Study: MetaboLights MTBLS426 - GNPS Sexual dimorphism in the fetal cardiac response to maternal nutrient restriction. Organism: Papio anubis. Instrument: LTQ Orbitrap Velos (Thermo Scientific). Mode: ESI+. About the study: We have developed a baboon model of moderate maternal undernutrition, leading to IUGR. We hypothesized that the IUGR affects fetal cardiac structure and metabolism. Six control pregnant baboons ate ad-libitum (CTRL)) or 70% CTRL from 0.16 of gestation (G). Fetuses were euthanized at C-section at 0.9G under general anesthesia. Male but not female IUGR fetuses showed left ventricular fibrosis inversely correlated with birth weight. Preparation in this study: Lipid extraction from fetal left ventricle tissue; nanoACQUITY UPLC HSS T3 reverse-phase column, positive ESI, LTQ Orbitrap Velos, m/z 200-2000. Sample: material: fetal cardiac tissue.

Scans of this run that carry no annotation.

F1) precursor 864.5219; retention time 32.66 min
341.3019 ... 48
439.3580 ... 100
453.4928 ... 11
479.4081 ... 14
485.4797 ... 37
491.4749 ... 12
499.4484 ... 5
505.4498 ... 9
529.5152 ... 13
562.4116 ... 15
580.3763 ... 20
602.4964 ... 9
614.4915 ... 5
626.4196 ... 12
723.5853 ... 20
803.6073 ... 6
805.6046 ... 14
846.6361 ... 65

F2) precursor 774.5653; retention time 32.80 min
184.0497 ... 16
534.4212 ... 12
633.5700 ... 8
634.6191 ... 9
674.5978 ... 16
715.5717 ... 8
738.6724 ... 4
756.6835 ... 100

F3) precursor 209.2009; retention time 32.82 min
95.0261 ... 6
123.0953 ... 3
149.0519 ... 50
167.9740 ... 12
191.1083 ... 100

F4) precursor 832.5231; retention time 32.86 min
184.1079 ... 25
341.4196 ... 41
439.5117 ... 17
562.5802 ... 16
591.5541 ... 16
639.7228 ... 17
655.6426 ... 14
657.6715 ... 17
673.7084 ... 32
691.6573 ... 34
762.8480 ... 15
780.8030 ... 14
782.8368 ... 45
796.6917 ... 33
798.6533 ... 48
800.8347 ... 26
814.7106 ... 100
815.7710 ... 17

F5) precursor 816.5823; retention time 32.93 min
184.0639 ... 15
341.3269 ... 6
480.3473 ... 4
576.5378 ... 3
631.8256 ... 4
639.6290 ... 3
657.5975 ... 14
660.5670 ... 3
675.6644 ... 34
676.6211 ... 20
716.6551 ... 28
755.7040 ... 6
780.6735 ... 13
798.7048 ... 100

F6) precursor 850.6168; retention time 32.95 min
184.0622 ... 15
665.7159 ... 17
678.6116 ... 24
709.8111 ... 4
719.0190 ... 3
732.6663 ... 100
782.7542 ... 13
790.6474 ... 3
791.7272 ... 4
800.7036 ... 73
814.7643 ... 8
815.6469 ... 3
818.7372 ... 37
832.6785 ... 44
833.5797 ... 6

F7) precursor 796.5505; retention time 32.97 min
184.0135 ... 58
556.4903 ... 4
613.6987 ... 5
637.6693 ... 4
655.6110 ... 33
736.3359 ... 4
737.5889 ... 37
738.5818 ... 3
753.7402 ... 7
760.6646 ... 5
778.7166 ... 100
779.6709 ... 6

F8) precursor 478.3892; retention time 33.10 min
247.1743 ... 3
279.3403 ... 3
345.1043 ... 5
393.3617 ... 4
418.6631 ... 7
419.4774 ... 100
420.3195 ... 9
425.5113 ... 3
433.3210 ... 4
437.1800 ... 5
447.7605 ... 7
459.7012 ... 4
460.5440 ... 43
461.4851 ... 27
469.5378 ... 4

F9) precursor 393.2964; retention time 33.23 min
97.1320 ... 6
113.1282 ... 24
114.1148 ... 14
148.9510 ... 62
150.0156 ... 38
151.0089 ... 30
167.0425 ... 17
167.9664 ... 9
169.0376 ... 20
263.1322 ... 11
280.1363 ... 68
281.1540 ... 58
295.2228 ... 8
333.2601 ... 100
334.3849 ... 9
351.3429 ... 18
375.2802 ... 67
384.4088 ... 9

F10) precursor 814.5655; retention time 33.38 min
184.0480 ... 30
341.3024 ... 6
390.4037 ... 5
574.4464 ... 3
629.7571 ... 6
642.5649 ... 4
655.6114 ... 14
664.4063 ... 4
673.6097 ... 69
674.5260 ... 9
714.6042 ... 18
746.5970 ... 5
755.6489 ... 6
764.6342 ... 7
771.6038 ... 4
778.6613 ... 15
796.6008 ... 100
797.7810 ... 4

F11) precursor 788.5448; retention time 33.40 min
183.9692 ... 100
308.3495 ... 4
313.3138 ... 6
364.4268 ... 5
376.0459 ... 5
407.4246 ... 3
496.4313 ... 5
513.5521 ... 9
532.4423 ... 4
598.5690 ... 6
603.0380 ... 5
603.7012 ... 37
605.6445 ... 4
647.7084 ... 40
729.6653 ... 5
752.7130 ... 4
770.6563 ... 71
771.6550 ... 8

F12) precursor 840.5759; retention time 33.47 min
184.0584 ... 19
655.7717 ... 23
686.3685 ... 3
699.7479 ... 14
700.6711 ... 11
702.6253 ... 7
740.5894 ... 51
742.7665 ... 3
779.8534 ... 4
781.5677 ... 21
796.9138 ... 4
797.7024 ... 9
804.7032 ... 12
822.6791 ... 100
823.5566 ... 4

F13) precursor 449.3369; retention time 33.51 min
137.0744 ... 14
265.3277 ... 16
290.1980 ... 16
367.3408 ... 13
389.4367 ... 100
391.1331 ... 29
393.2922 ... 72
396.2945 ... 14
404.2563 ... 14
407.4099 ... 17
413.3997 ... 16
419.4473 ... 35
423.9987 ... 14
427.7556 ... 13
430.9329 ... 43
432.3432 ... 31
433.5070 ... 27
439.7769 ... 25

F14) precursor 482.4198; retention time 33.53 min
167.1853 ... 11
227.2151 ... 8
241.1911 ... 16
255.2248 ... 21
269.2740 ... 17
283.3386 ... 38
297.3081 ... 40
311.3415 ... 33
325.3898 ... 35
339.3055 ... 25
353.4269 ... 28
381.4676 ... 9
422.4074 ... 11
423.4529 ... 100
424.4510 ... 13
439.2832 ... 8
464.5459 ... 29
465.4716 ... 52

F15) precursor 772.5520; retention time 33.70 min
184.0168 ... 44
532.5122 ... 10
587.7561 ... 6
613.7020 ... 5
631.0118 ... 3
631.7253 ... 29
654.7150 ... 7
711.6942 ... 4
713.7126 ... 5
714.6777 ... 4
736.6026 ... 7
754.7643 ... 100
755.8256 ... 10

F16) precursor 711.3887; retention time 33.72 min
519.6526 ... 22
606.9281 ... 17
612.7609 ... 21
613.7248 ... 42
620.0452 ... 17
622.7593 ... 16
649.6249 ... 36
651.4991 ... 32
653.1244 ... 87
655.5372 ... 19
662.8983 ... 38
678.7030 ... 26
679.8452 ... 35
693.5004 ... 100
694.5267 ... 38
696.1529 ... 28
700.2686 ... 17
702.6401 ... 39

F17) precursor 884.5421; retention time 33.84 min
184.1921 ... 30
624.7363 ... 28
698.7958 ... 21
699.7463 ... 27
701.6564 ... 20
710.9692 ... 21
743.7014 ... 27
749.6070 ... 26
768.8132 ... 25
797.7792 ... 22
825.6363 ... 48
826.7349 ... 42
841.3254 ... 34
842.2237 ... 27
848.7430 ... 27
852.5911 ... 25
866.7776 ... 100
867.9425 ... 31

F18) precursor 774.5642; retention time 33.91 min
183.9611 ... 19
534.4292 ... 11
615.6461 ... 9
633.5887 ... 7
634.5282 ... 17
674.5249 ... 24
756.5909 ... 100

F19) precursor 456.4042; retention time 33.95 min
295.3234 ... 11
397.3735 ... 100
398.4248 ... 18
438.3667 ... 5

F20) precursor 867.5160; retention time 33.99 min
385.4501 ... 100
403.2557 ... 7
483.4591 ... 9
504.4807 ... 4
521.5249 ... 4
543.4990 ... 5
609.7564 ... 6
621.7103 ... 6
682.7639 ... 7
695.7291 ... 29
751.7737 ... 5
775.7310 ... 9
808.6625 ... 10
811.6445 ... 6
825.6657 ... 6
831.7656 ... 9
849.7548 ... 68
850.7013 ... 6

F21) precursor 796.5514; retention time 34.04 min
183.9759 ... 51
556.4281 ... 7
613.5577 ... 10
640.5319 ... 4
655.6035 ... 41
698.8257 ... 4
737.5768 ... 62
738.6323 ... 8
753.7355 ... 6
760.6037 ... 8
764.6229 ... 4
778.6639 ... 100
779.7111 ... 4

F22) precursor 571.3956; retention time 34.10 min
202.9852 ... 32
265.0389 ... 21
284.2626 ... 16
372.3468 ... 18
383.3195 ... 15
394.0214 ... 28
427.7366 ... 17
439.7955 ... 21
486.3631 ... 17
511.4051 ... 70
512.3062 ... 18
513.4274 ... 26
515.4634 ... 17
521.9870 ... 35
527.4511 ... 32
553.5023 ... 100
554.5609 ... 92
562.7225 ... 54

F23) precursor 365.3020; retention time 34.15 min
111.0934 ... 11
137.1067 ... 16
165.1692 ... 21
183.9594 ... 10
211.2557 ... 18
227.1597 ... 12
280.0391 ... 18
291.2753 ... 10
305.2144 ... 21
312.2493 ... 12
315.3926 ... 17
323.3859 ... 19
329.3235 ... 37
330.3598 ... 11
333.3471 ... 11
337.1830 ... 9
347.3551 ... 100
348.2061 ... 32

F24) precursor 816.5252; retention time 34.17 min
183.9799 ... 15
341.3165 ... 9
392.3239 ... 3
631.6711 ... 5
639.5414 ... 13
642.5778 ... 12
657.6105 ... 10
660.6637 ... 3
675.5907 ... 29
676.6227 ... 14
716.5888 ... 7
755.5406 ... 9
757.6146 ... 5
773.5439 ... 3
780.6666 ... 13
782.6346 ... 3
798.6146 ... 100
799.6058 ... 4

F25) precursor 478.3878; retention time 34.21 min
127.0156 ... 8
128.0597 ... 19
172.0222 ... 6
184.1789 ... 6
243.2635 ... 7
317.2793 ... 6
337.4034 ... 34
348.3693 ... 8
409.7086 ... 6
414.7438 ... 6
419.4500 ... 100
435.0254 ... 7
437.0331 ... 6
443.5088 ... 10
446.3827 ... 17
449.7756 ... 5
456.7926 ... 7
460.4521 ... 82

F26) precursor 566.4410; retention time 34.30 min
123.1376 ... 5
184.0571 ... 10
216.1848 ... 5
238.1764 ... 5
369.3684 ... 100
422.1464 ... 4
425.4863 ... 10
429.4782 ... 32
445.3268 ... 10
505.6753 ... 5
506.4547 ... 9
507.4710 ... 10
508.5471 ... 9
522.1634 ... 5
531.2914 ... 9
548.4868 ... 56
549.4490 ... 29
553.1129 ... 4

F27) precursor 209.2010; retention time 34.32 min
56.9807 ... 5
125.1655 ... 6
137.0809 ... 9
148.9928 ... 73
153.1016 ... 10
167.1160 ... 11
168.0465 ... 12
191.2383 ... 100

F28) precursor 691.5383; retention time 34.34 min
177.1321 ... 3
184.0470 ... 38
263.0624 ... 8
341.3228 ... 5
437.4042 ... 100
451.5389 ... 21
465.3636 ... 33
485.2303 ... 3
571.5038 ... 23
575.4807 ... 5
606.1981 ... 4
631.4525 ... 8
632.7234 ... 5
635.3367 ... 6
661.5371 ... 8
670.4655 ... 3
673.6733 ... 50
674.6371 ... 7

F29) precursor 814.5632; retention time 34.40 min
183.9922 ... 45
341.3906 ... 6
392.4709 ... 4
505.4352 ... 4
629.6945 ... 15
634.4628 ... 6
637.4712 ... 6
655.6379 ... 18
673.5629 ... 45
674.5681 ... 63
714.4924 ... 8
717.5695 ... 3
755.5690 ... 14
778.5978 ... 17
780.7438 ... 4
784.1725 ... 3
796.6352 ... 100
797.7004 ... 5

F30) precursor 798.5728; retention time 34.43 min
183.9614 ... 17
390.3773 ... 3
392.3682 ... 4
407.3373 ... 15
558.4244 ... 8
639.6639 ... 6
657.6251 ... 16
658.6549 ... 5
680.4476 ... 12
698.5955 ... 9
739.5778 ... 8
762.6062 ... 14
780.6281 ... 100
781.5963 ... 3

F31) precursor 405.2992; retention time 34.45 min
99.0862 ... 56
119.0170 ... 10
127.0990 ... 19
141.1291 ... 49
149.1006 ... 30
233.1931 ... 20
247.1265 ... 100
261.1963 ... 80
265.2559 ... 28
275.2206 ... 96
279.2823 ... 31
289.1007 ... 34
293.2870 ... 29
307.3162 ... 66
345.1586 ... 32
346.2692 ... 11
347.1458 ... 17
349.4160 ... 43

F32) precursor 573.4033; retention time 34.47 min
204.1689 ... 27
253.1565 ... 18
267.1651 ... 21
384.3070 ... 19
426.1329 ... 42
435.2392 ... 24
447.3037 ... 18
482.4913 ... 19
499.4917 ... 18
514.0635 ... 18
515.4105 ... 50
523.5406 ... 17
527.4324 ... 20
529.1609 ... 32
530.3694 ... 29
537.5549 ... 58
555.3584 ... 100
556.3428 ... 45

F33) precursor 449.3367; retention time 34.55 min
154.9757 ... 4
183.8340 ... 8
275.1913 ... 5
282.2885 ... 6
283.2580 ... 4
295.2886 ... 4
323.0665 ... 5
359.3415 ... 4
364.1945 ... 4
371.7630 ... 4
373.2112 ... 12
389.3485 ... 26
390.4487 ... 5
391.3926 ... 4
393.1090 ... 9
403.4559 ... 5
431.5128 ... 100
432.3848 ... 5

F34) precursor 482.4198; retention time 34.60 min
181.1539 ... 9
209.1546 ... 10
241.2175 ... 9
255.1689 ... 33
269.2029 ... 24
283.2488 ... 19
297.2229 ... 20
311.3482 ... 40
321.2980 ... 39
325.3010 ... 19
339.3403 ... 25
341.4138 ... 14
353.4287 ... 9
423.4362 ... 83
424.4364 ... 30
452.6907 ... 10
464.4338 ... 85
465.4897 ... 100

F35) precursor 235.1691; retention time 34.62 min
118.1362 ... 100
119.0989 ... 3
149.0909 ... 4
161.1630 ... 9
179.1372 ... 6
193.0422 ... 21
217.1810 ... 25
218.2712 ... 12

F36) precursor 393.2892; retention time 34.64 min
115.0817 ... 13
149.0500 ... 100
150.0470 ... 53
151.0322 ... 76
155.0409 ... 31
169.0699 ... 29
181.0385 ... 23
262.2752 ... 14
263.2171 ... 26
277.2405 ... 12
280.3067 ... 40
281.2652 ... 93
333.2634 ... 78
335.2970 ... 12
351.1940 ... 14
355.7933 ... 13
358.4422 ... 12
384.3566 ... 44

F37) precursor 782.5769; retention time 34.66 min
183.9657 ... 79
283.1987 ... 3
341.3282 ... 6
391.4078 ... 4
392.3586 ... 8
422.5166 ... 3
526.3948 ... 4
544.4676 ... 22
623.6616 ... 12
632.6181 ... 20
641.6149 ... 100
642.4788 ... 4
668.6039 ... 5
723.5710 ... 16
724.6091 ... 3
739.1887 ... 5
764.6134 ... 85
765.7241 ... 7

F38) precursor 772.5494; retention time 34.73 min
184.0403 ... 82
364.3770 ... 5
409.2764 ... 6
532.3710 ... 16
534.2241 ... 3
601.2934 ... 3
606.2562 ... 6
613.6377 ... 9
631.5742 ... 66
644.1841 ... 4
674.5244 ... 7
695.7989 ... 3
712.4972 ... 3
713.5336 ... 8
736.8668 ... 4
754.6342 ... 100
755.6985 ... 14
772.5378 ... 5

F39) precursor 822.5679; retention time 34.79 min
184.0385 ... 21
582.3135 ... 6
637.6613 ... 11
639.6693 ... 8
654.7510 ... 5
681.7214 ... 11
684.5118 ... 4
699.7209 ... 4
724.6405 ... 8
743.6481 ... 8
761.8552 ... 4
762.9977 ... 11
763.6373 ... 100
764.4205 ... 3
779.6266 ... 15
786.6733 ... 9
804.6668 ... 81
805.7404 ... 4

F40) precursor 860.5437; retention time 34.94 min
184.1139 ... 14
578.4592 ... 10
675.9004 ... 32
688.8126 ... 12
719.8384 ... 14
765.8405 ... 9
772.5914 ... 22
773.8304 ... 9
800.5878 ... 11
801.7788 ... 69
810.6600 ... 17
817.5940 ... 11
824.8361 ... 22
826.5976 ... 22
827.8333 ... 8
828.5862 ... 8
842.7995 ... 100
843.7599 ... 37

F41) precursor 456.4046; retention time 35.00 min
295.2413 ... 10
396.4128 ... 3
397.4080 ... 100
398.4720 ... 12
438.3610 ... 4

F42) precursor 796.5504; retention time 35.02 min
183.9821 ... 24
556.2067 ... 4
613.6346 ... 8
637.5867 ... 3
655.5389 ... 37
737.5196 ... 100
738.6356 ... 6
760.6304 ... 4
778.6074 ... 63
779.5824 ... 6

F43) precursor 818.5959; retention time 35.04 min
183.9451 ... 20
633.7230 ... 17
677.5941 ... 8
678.5901 ... 7
688.6394 ... 3
718.7844 ... 6
758.5401 ... 3
759.4885 ... 13
775.6059 ... 4
782.7213 ... 22
784.7631 ... 3
800.1479 ... 4
800.7697 ... 100

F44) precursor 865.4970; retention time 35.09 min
351.2526 ... 3
383.3182 ... 9
385.4153 ... 5
407.3137 ... 18
439.5366 ... 5
440.4236 ... 4
463.2922 ... 11
481.3366 ... 83
487.3365 ... 11
505.2615 ... 100
563.2893 ... 5
579.3771 ... 4
791.6757 ... 4
806.6940 ... 7
847.6601 ... 19
848.7866 ... 5

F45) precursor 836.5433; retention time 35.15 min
184.0077 ... 5
367.3591 ... 4
651.6581 ... 100
678.6486 ... 3
695.6729 ... 17
713.6719 ... 3
739.6761 ... 4
749.6985 ... 5
762.5279 ... 4
775.5983 ... 6
777.6520 ... 47
786.7191 ... 4
793.7136 ... 11
800.6419 ... 8
802.5897 ... 3
804.6794 ... 6
818.6362 ... 33
819.6873 ... 4

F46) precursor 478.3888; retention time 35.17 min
157.1326 ... 39
165.1441 ... 17
183.9742 ... 20
208.8305 ... 19
222.0782 ... 15
360.3422 ... 34
368.0815 ... 19
371.1381 ... 17
417.4841 ... 15
418.6876 ... 59
419.4007 ... 82
436.1567 ... 33
445.6683 ... 21
450.1631 ... 16
451.6619 ... 21
460.5482 ... 99
461.5362 ... 100
467.7001 ... 15

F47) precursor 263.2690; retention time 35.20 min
104.9924 ... 8
132.1383 ... 100
191.8040 ... 3
199.1020 ... 4
202.9583 ... 5

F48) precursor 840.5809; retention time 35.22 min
124.9995 ... 6
184.0732 ... 100
227.2008 ... 17
657.5070 ... 14

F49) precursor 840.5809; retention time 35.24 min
183.9976 ... 19
227.1817 ... 6
641.7739 ... 4
655.7876 ... 18
657.8171 ... 12
660.6044 ... 6
681.7527 ... 5
699.7418 ... 14
700.7136 ... 15
740.7449 ... 5
779.7526 ... 4
781.7174 ... 43
782.7703 ... 4
797.8032 ... 10
804.8294 ... 13
806.8294 ... 6
822.8013 ... 100
823.7526 ... 7

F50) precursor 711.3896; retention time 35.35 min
101.9014 ... 5
121.9496 ... 5
158.8414 ... 5
273.1588 ... 5
282.0077 ... 4
332.8940 ... 5
391.1018 ... 8
447.1660 ... 14
528.4385 ... 100
567.6144 ... 5
652.4321 ... 54
653.3394 ... 15
684.1268 ... 5

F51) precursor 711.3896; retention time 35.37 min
528.4493 ... 4
651.2435 ... 4
652.5349 ... 100
653.4448 ... 93
693.7924 ... 9

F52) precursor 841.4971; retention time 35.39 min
120.9661 ... 59
184.0733 ... 100
337.2738 ... 67
338.2771 ... 48
351.2169 ... 14
352.2197 ... 14
359.2565 ... 15
385.2742 ... 42
386.2769 ... 55
407.2556 ... 53
408.2594 ... 56
440.2121 ... 15
457.2317 ... 41
458.2346 ... 35
487.2102 ... 33
488.2122 ... 51
505.2322 ... 54
506.2356 ... 61

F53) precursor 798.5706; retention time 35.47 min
184.0146 ... 27
392.4619 ... 3
407.2973 ... 4
558.4633 ... 18
639.6197 ... 7
657.6320 ... 15
658.6214 ... 8
698.5158 ... 46
739.5793 ... 8
762.6293 ... 4
780.6539 ... 100

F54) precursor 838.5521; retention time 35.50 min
184.0655 ... 13
598.4658 ... 5
637.0384 ... 4
652.9473 ... 6
653.7881 ... 72
679.6270 ... 6
697.6453 ... 27
715.6472 ... 12
762.6465 ... 7
772.5836 ... 5
778.7794 ... 8
779.7092 ... 51
780.9868 ... 4
788.7787 ... 6
795.6734 ... 48
796.5839 ... 4
820.7595 ... 100
821.6268 ... 8

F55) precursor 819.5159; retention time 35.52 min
184.0220 ... 26
337.3685 ... 15
338.3578 ... 13
364.3083 ... 8
385.2808 ... 9
386.4101 ... 5
388.0663 ... 3
635.7254 ... 10
637.6339 ... 11
648.7144 ... 3
679.3876 ... 18
760.7758 ... 3
761.6109 ... 98
777.7934 ... 7
778.6064 ... 4
784.7798 ... 15
802.7014 ... 100
803.7498 ... 4

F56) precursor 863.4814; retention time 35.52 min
124.9375 ... 14
142.9482 ... 7
176.9926 ... 7
184.0733 ... 5
198.9742 ... 8
321.2752 ... 2
337.2798 ... 2
373.2112 ... 4
417.9949 ... 2
461.2038 ... 31
479.2136 ... 33
509.2039 ... 43
513.2677 ... 2
527.2136 ... 39
535.2394 ... 4
583.2366 ... 3
789.4312 ... 15
863.4797 ... 100

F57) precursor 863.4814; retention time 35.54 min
461.2611 ... 55
462.2306 ... 7
479.2899 ... 7
509.2710 ... 100
510.3155 ... 12
527.2118 ... 10
789.5839 ... 41
804.2393 ... 9
845.6261 ... 4

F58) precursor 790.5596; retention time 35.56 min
184.1158 ... 20
605.6853 ... 100
649.6842 ... 9
690.6108 ... 5
754.7397 ... 4
756.7070 ... 9
772.6749 ... 50

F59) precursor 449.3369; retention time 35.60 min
166.8087 ... 9
323.1072 ... 8
329.2089 ... 7
340.3607 ... 8
361.2863 ... 69
373.3129 ... 7
389.2560 ... 28
391.4153 ... 15
393.1303 ... 15
398.8170 ... 7
407.4239 ... 10
411.3318 ... 7
413.2591 ... 7
419.4413 ... 14
421.4125 ... 14
431.3939 ... 100
433.2015 ... 8
440.4783 ... 14

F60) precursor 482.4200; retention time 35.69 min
120.9995 ... 7
241.1332 ... 9
255.2081 ... 12
269.1767 ... 8
283.2705 ... 19
297.2413 ... 27
303.3797 ... 20
311.3098 ... 11
321.3566 ... 29
325.3691 ... 9
339.3535 ... 20
353.4026 ... 26
400.2201 ... 9
423.4442 ... 100
438.3807 ... 7
464.4583 ... 55
465.5531 ... 83
474.1633 ... 13

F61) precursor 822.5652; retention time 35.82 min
184.0128 ... 21
556.5221 ... 4
582.5084 ... 3
637.7747 ... 4
639.6849 ... 18
681.6835 ... 9
735.4764 ... 3
761.6221 ... 5
763.5892 ... 100
779.7635 ... 7
804.7087 ... 87

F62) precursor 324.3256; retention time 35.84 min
167.0258 ... 24
184.1861 ... 16
193.1123 ... 16
195.1952 ... 8
233.1289 ... 17
239.1904 ... 9
247.0889 ... 21
251.2834 ... 18
264.2650 ... 18
265.1425 ... 23
266.2876 ... 7
268.1492 ... 22
278.2789 ... 6
279.3506 ... 8
283.3263 ... 18
288.1610 ... 35
296.1894 ... 8
307.3572 ... 100

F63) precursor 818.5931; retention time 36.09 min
184.0044 ... 18
633.7344 ... 7
677.7482 ... 5
678.6063 ... 7
718.6711 ... 10
759.7053 ... 7
782.7236 ... 10
800.7378 ... 100

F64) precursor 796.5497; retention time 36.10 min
146.9820 ... 3
184.0733 ... 100
613.4798 ... 59
737.4723 ... 37
796.5475 ... 15

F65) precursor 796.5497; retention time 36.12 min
183.9830 ... 11
613.6204 ... 13
655.6528 ... 6
737.5906 ... 100
738.6934 ... 12
753.6738 ... 3
778.6780 ... 17

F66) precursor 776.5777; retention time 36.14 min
183.9373 ... 25
617.6069 ... 8
635.5612 ... 19
658.5257 ... 3
740.4505 ... 3
758.6212 ... 100
759.4406 ... 4

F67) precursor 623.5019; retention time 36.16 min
167.1555 ... 31
184.0042 ... 19
201.1700 ... 23
213.1039 ... 30
291.1594 ... 19
293.3358 ... 18
313.3359 ... 100
337.3413 ... 89
341.3958 ... 46
359.3343 ... 19
367.3775 ... 33
525.5041 ... 76
563.4598 ... 43
565.4607 ... 25
579.4973 ... 28
587.6077 ... 27
605.5386 ... 60
606.5754 ... 39

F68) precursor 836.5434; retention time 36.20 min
184.0319 ... 10
339.3990 ... 6
558.4357 ... 7
651.6381 ... 100
676.3864 ... 6
695.6756 ... 14
713.6198 ... 12
748.5428 ... 8
749.6574 ... 8
776.5129 ... 14
777.5852 ... 35
778.4351 ... 13
786.8469 ... 8
793.5702 ... 28
800.6187 ... 7
802.7803 ... 6
804.7087 ... 16
818.6567 ... 28

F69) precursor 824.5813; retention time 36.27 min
183.9027 ... 9
540.3706 ... 4
558.3999 ... 5
625.7122 ... 3
639.5731 ... 3
683.5706 ... 5
686.5684 ... 3
724.6943 ... 10
764.5847 ... 5
765.5871 ... 14
806.6391 ... 100

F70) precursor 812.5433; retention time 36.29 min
184.0066 ... 16
388.0967 ... 8
530.6118 ... 7
611.7244 ... 9
627.6566 ... 83
629.5322 ... 12
671.6003 ... 25
714.6861 ... 7
724.5818 ... 82
725.6872 ... 12
735.4437 ... 26
752.8026 ... 13
753.6883 ... 100
754.5951 ... 9
776.6347 ... 6
780.6057 ... 11
794.6606 ... 99
795.6407 ... 22

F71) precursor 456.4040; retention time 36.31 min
295.3581 ... 9
371.1640 ... 4
397.4317 ... 100
398.4061 ... 14
420.4537 ... 3
439.3570 ... 12

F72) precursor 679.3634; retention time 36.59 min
184.0739 ... 92
273.3377 ... 19
359.1747 ... 23
421.5181 ... 18
537.2372 ... 25
547.6935 ... 21
561.1546 ... 19
581.6967 ... 22
593.7150 ... 18
605.0618 ... 19
619.7161 ... 23
621.0472 ... 40
621.6782 ... 33
647.4757 ... 26
653.4604 ... 17
661.6207 ... 100
662.6559 ... 55
669.4592 ... 26

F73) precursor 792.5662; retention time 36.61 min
184.0588 ... 15
337.2482 ... 10
359.2776 ... 8
439.3577 ... 12
457.2881 ... 100
495.5832 ... 3
531.4761 ... 6
607.7185 ... 10
651.6570 ... 16
674.4190 ... 3
719.6119 ... 5
733.5455 ... 6
742.6764 ... 5
756.7060 ... 6
758.8044 ... 12
760.6837 ... 8
774.7665 ... 38
775.6812 ... 15

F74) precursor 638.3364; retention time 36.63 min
111.9903 ... 4
172.0056 ... 4
173.1010 ... 4
184.0718 ... 5
317.2109 ... 4
337.0266 ... 4
352.0301 ... 4
374.8000 ... 4
378.8912 ... 4
393.0860 ... 10
413.9943 ... 5
488.5714 ... 4
512.2575 ... 4
525.1740 ... 7
526.1837 ... 41
581.2383 ... 8
582.2451 ... 100
624.8994 ... 4
